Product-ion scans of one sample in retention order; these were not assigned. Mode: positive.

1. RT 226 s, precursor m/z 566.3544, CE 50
474.8896	74
431.7677	74
419.9713	100
393.0539	73

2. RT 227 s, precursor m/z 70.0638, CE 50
70.0651	100
68.0493	1
43.0541	1

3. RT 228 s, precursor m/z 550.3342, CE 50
238.2887	9
228.4277	100
228.3961	25
155.3342	7
109.5291	8
108.7095	7
93.3271	8
61.0984	9

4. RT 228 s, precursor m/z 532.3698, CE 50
435.2597	100
309.1849	30
138.0523	38
114.1374	29
86.0965	54

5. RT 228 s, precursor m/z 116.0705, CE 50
116.0705	21
70.0650	100

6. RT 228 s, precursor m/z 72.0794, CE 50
72.0807	92
57.0572	14
55.0541	100

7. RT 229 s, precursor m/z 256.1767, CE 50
256.1763	41
239.1518	5
225.1077	5
197.1284	100
182.8951	4
169.1332	56
152.1072	18
127.0864	11
124.1118	11
99.0917	9
98.0598	52
97.0762	6
84.0808	7
82.0652	8
72.0807	19
71.0491	6
70.0651	11
60.0556	7
55.0544	5

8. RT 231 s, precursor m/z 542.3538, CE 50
467.7645	54
361.1785	57
235.9289	50
70.0651	100

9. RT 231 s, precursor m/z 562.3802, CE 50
280.4492	16
228.4110	100
166.8812	14
164.7387	14
86.0964	32
70.0654	27
69.2479	13

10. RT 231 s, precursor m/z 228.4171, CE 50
211.1440	3
70.0651	100

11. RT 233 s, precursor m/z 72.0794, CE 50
72.0807	95
57.0572	16
55.0541	100

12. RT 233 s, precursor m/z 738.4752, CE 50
252.4053	9
247.3696	10
228.4260	100
213.1233	30
179.2022	10
158.5392	9
103.7740	10

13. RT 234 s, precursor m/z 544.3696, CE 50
477.8779	14
468.3456	13
405.7978	12
229.1555	14
99.0126	13
70.0651	100

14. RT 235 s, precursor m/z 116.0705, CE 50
116.0705	21
70.0650	100

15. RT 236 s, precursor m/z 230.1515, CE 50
86.0965	4
71.0684	51
70.0651	100

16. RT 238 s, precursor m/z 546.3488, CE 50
257.9172	21
228.4316	100
228.4000	55
107.9328	19
70.0651	76
58.7204	22

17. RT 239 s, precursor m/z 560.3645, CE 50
269.1500	15
229.1558	22
165.9120	11
150.1266	12
70.0651	100

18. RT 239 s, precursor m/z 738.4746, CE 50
693.5680	13
213.1229	100
116.0714	24
110.9972	14
110.1161	14
107.1311	13

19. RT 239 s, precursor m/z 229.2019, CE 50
70.0650	100

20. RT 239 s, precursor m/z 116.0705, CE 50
116.0705	21
70.0650	100

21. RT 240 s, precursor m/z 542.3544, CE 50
513.8256	10
286.4465	10
245.8551	9
228.4309	100
228.3981	51
70.0651	19
68.2307	12
59.4658	10

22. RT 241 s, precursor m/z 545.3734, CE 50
297.1368	90
163.1155	95
86.0734	96
72.0315	95
70.0649	100
57.9460	85

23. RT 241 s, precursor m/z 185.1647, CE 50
143.0295	4
86.0964	100
72.0807	68
70.0651	10
69.0699	10
55.0541	9
51.9869	4
44.0495	10

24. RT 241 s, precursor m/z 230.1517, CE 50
71.0683	49
70.0650	100

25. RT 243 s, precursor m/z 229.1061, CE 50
70.0650	100

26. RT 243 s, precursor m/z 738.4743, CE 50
677.9804	10
572.5682	9
435.7596	10
213.1230	100
116.0705	28

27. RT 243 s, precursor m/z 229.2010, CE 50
70.0650	100

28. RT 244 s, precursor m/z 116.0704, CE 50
116.0705	21
70.0650	100

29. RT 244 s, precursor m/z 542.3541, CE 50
453.0598	43
413.0286	45
390.3016	40
263.0466	44
233.2645	37
114.9143	43
80.0406	42
70.0653	100

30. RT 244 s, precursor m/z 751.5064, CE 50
317.2701	9
297.1733	8
213.1236	100
199.1459	9
176.8420	8
171.1501	17
116.0706	22

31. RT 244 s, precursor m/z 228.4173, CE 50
70.0650	100

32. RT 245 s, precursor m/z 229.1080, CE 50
70.0650	100

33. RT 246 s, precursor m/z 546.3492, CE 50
382.1472	13
229.1550	19
88.9760	16
70.0650	100

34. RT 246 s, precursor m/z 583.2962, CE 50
138.0312	26
102.1319	22
95.1299	24
70.0651	100

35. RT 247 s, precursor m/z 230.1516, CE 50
71.0683	51
70.0650	100

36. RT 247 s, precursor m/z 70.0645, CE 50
70.0650	100
68.0492	1
43.0541	1
41.0385	1

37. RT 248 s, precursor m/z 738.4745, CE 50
213.1232	100
199.1446	16
173.9539	11
116.0714	26

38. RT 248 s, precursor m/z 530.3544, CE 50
308.9547	27
229.1557	41
197.9475	24
195.2337	27
187.8129	29
85.0025	31
70.0651	100
69.9489	24

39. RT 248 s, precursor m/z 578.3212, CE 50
392.5177	7
229.1542	7
228.4424	7
228.4175	100
134.5371	6
95.5904	5
90.5210	6
85.7281	6
73.7738	6
70.0650	27

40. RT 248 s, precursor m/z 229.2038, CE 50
70.0650	100

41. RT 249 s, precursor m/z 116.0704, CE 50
116.0705	22
70.0650	100

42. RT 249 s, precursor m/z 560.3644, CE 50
292.6674	4
229.1552	27
228.4177	78
224.7103	4
175.3475	5
130.6776	4
86.0963	11
76.3763	4
70.0650	100
64.7292	4

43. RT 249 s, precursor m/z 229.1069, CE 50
70.0650	100

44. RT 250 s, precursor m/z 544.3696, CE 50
228.4181	100
202.7914	9
182.6465	11
159.7418	10
110.5128	9
101.6628	10
86.0961	15
70.0651	41
67.1305	9

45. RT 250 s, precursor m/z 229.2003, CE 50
70.0650	100

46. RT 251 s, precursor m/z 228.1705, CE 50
211.1440	7
127.0864	4
99.0917	3
84.0806	4
72.0806	3
70.0650	100

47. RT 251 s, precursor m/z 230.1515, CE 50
71.0683	52
70.0650	100

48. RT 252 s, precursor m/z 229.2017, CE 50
70.0650	100

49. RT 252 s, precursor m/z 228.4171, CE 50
70.0650	100

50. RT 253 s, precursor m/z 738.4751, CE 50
213.1236	100
208.2398	16
166.8417	15
116.0707	31
115.9047	14
94.0730	14

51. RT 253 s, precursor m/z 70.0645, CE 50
70.0650	100
68.0494	1
43.0541	1
41.0386	1

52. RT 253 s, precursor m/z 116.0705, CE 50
116.0705	21
70.0650	100

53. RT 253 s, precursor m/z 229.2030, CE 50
70.0651	100

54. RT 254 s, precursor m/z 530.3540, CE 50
366.1259	15
276.0500	16
229.1535	20
153.1960	16
70.0651	100

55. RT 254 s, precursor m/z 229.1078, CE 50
70.0650	100

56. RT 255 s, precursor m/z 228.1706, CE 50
211.1442	6
84.0807	3
70.0650	100

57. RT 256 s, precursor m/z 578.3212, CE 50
193.8105	30
184.2238	29
70.0650	100

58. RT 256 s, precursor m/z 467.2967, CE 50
287.6963	5
228.4427	14
228.4106	100
149.6901	6
74.8797	7
74.0712	16
64.1471	7
63.5352	6

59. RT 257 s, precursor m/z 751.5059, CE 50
413.1300	16
220.7763	15
213.1225	100
210.0226	16
116.0717	24

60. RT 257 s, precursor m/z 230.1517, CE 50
71.0683	52
70.0650	100

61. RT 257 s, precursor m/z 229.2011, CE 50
70.0650	100

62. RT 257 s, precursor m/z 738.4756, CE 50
418.7910	26
282.0758	24
213.1237	100
188.8563	27
110.9829	28

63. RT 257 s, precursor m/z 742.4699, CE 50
436.9380	100
406.8430	95
244.1969	82
210.0533	85
164.0863	88
151.1632	77

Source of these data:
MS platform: Thermo Orbitrap Exploris 240
Run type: pooled QC
Sample: material: Bacterial cells
Data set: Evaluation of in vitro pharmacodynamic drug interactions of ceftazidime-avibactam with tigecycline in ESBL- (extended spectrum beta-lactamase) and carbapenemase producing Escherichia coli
